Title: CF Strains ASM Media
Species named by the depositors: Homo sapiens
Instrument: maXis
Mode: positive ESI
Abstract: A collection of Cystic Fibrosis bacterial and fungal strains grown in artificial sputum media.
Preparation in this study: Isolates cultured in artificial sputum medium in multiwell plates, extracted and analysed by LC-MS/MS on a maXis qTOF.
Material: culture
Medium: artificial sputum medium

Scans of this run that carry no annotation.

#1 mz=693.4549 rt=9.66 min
693.451:100 551.499:45 691.512:33 552.503:23 549.482:22 437.215:16 691.436:15 211.096:11 422.341:11 505.349:11

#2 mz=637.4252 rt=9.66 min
637.429:100 353.228:51 449.287:33 495.328:29 354.241:28 477.315:26 307.186:24 283.262:22 140.065:20 325.201:15

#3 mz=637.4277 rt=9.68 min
637.429:100 495.328:58 477.323:43 353.234:36 496.334:34 325.200:33 354.234:28 336.229:23 335.218:21 307.189:19

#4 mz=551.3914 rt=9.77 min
551.389:100 381.260:75 264.269:39 353.228:25 382.260:24 413.263:23 211.127:20 282.279:19 363.249:18 385.165:13

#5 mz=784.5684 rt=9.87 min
184.074:100 186.122:27 175.133:27 117.089:23 157.104:21 244.165:19 782.572:18 349.257:14 185.078:13 291.220:13

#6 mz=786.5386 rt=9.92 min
184.073:100 186.125:19 244.169:18 233.173:18 291.214:15 175.129:15 215.140:15 786.548:12 117.088:12 389.246:12

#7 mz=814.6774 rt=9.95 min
184.072:100 264.273:17 185.076:14 796.665:12 616.604:10 617.597:9 207.089:9 444.341:7 131.042:7 208.003:7

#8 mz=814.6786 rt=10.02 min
184.073:100 264.264:53 616.600:30 185.074:27 252.270:26 797.670:21 635.603:17 618.602:13 617.618:13 370.373:13

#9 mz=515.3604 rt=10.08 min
513.413:100 515.356:54 85.099:16 314.287:15 351.141:14 512.505:13 384.331:12 469.313:12 256.264:12 303.108:12

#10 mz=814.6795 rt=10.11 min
184.073:100 291.220:11 207.998:11 264.269:11 247.236:11 233.176:10 117.090:10 616.603:10 185.069:9 135.116:8

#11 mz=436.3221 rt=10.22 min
436.320:100 381.263:21 421.315:14 195.107:14 180.978:14 181.000:14 173.045:13 425.924:13 251.192:13 210.995:13

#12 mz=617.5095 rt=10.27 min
617.511:100 540.004:90 413.987:75 477.982:59 203.129:43 247.925:41 310.931:41 546.578:40 420.179:39 339.864:38

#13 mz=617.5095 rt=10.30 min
540.005:100 617.516:83 558.017:58 477.996:57 615.492:51 289.944:44 264.268:34 206.974:34 77.038:33 265.259:33

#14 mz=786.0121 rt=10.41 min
184.074:100 229.139:38 203.127:37 786.020:35 258.160:30 261.171:29 200.122:23 617.507:23 783.550:21 145.084:21

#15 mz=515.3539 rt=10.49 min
515.356:100 403.237:35 102.092:22 242.052:22 125.126:21 429.274:20 426.794:19 459.437:19 109.100:19 318.789:19

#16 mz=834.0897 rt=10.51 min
175.133:100 117.090:69 184.074:42 186.121:34 233.176:29 313.196:22 689.580:17 240.980:16 291.214:16 291.720:15

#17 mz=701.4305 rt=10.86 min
184.072:100 701.430:80 264.268:23 606.562:13 605.559:9 645.374:9 207.177:9 99.076:8 184.110:8 698.492:8

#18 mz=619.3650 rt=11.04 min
540.006:100 619.370:73 558.020:55 393.972:43 264.267:39 282.282:39 457.979:36 478.002:29 201.859:28 455.992:27

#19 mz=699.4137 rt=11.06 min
699.414:100 252.266:11 99.118:10 643.528:9 87.039:9 313.188:8 203.129:8 552.618:7 577.517:7 626.994:7

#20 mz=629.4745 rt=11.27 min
629.474:100 373.235:18 318.205:14 317.208:13 374.239:11 373.277:11 365.366:10 218.169:10 339.306:9 205.194:9

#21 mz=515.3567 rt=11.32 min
515.356:100 283.254:29 497.008:18 513.274:17 469.270:16 318.821:15 336.805:15 468.285:15 135.080:15 340.323:14

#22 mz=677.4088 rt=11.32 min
677.404:100 675.509:35 615.484:16 286.185:14 346.241:14 244.166:14 292.308:13 335.208:12 616.491:12 313.273:12

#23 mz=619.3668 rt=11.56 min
619.366:100 540.006:31 264.266:27 496.007:24 477.997:20 616.498:19 558.025:18 271.938:16 310.013:16 284.835:16

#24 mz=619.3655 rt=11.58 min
619.369:100 540.007:62 456.006:35 558.021:35 477.982:29 478.987:25 616.578:24 289.958:22 252.271:22 264.266:22

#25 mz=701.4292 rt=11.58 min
184.073:100 701.424:35 295.180:16 132.114:14 504.842:14 559.494:14 605.554:13 251.126:13 647.612:13 313.199:13

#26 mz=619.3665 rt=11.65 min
619.364:100 455.991:63 331.958:57 540.007:56 475.978:54 264.265:35 462.277:27 117.088:26 206.963:26 423.241:25

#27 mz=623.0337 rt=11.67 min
623.034:100 540.010:98 415.970:65 620.369:52 477.989:49 475.997:37 264.266:35 331.962:34 105.987:29 619.355:27

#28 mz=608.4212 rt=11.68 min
608.418:100 313.270:15 108.086:12 535.257:11 283.261:11 193.113:10 605.588:10 406.356:10 297.250:10 564.995:10

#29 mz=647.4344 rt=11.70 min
608.424:100 647.430:49 609.426:25 262.252:23 264.261:19 291.948:19 608.541:18 193.121:18 179.181:17 105.030:15

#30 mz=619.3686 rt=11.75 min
619.365:100 540.007:73 331.956:54 455.982:42 290.923:40 477.990:40 558.021:39 573.348:36 264.269:34 357.961:33
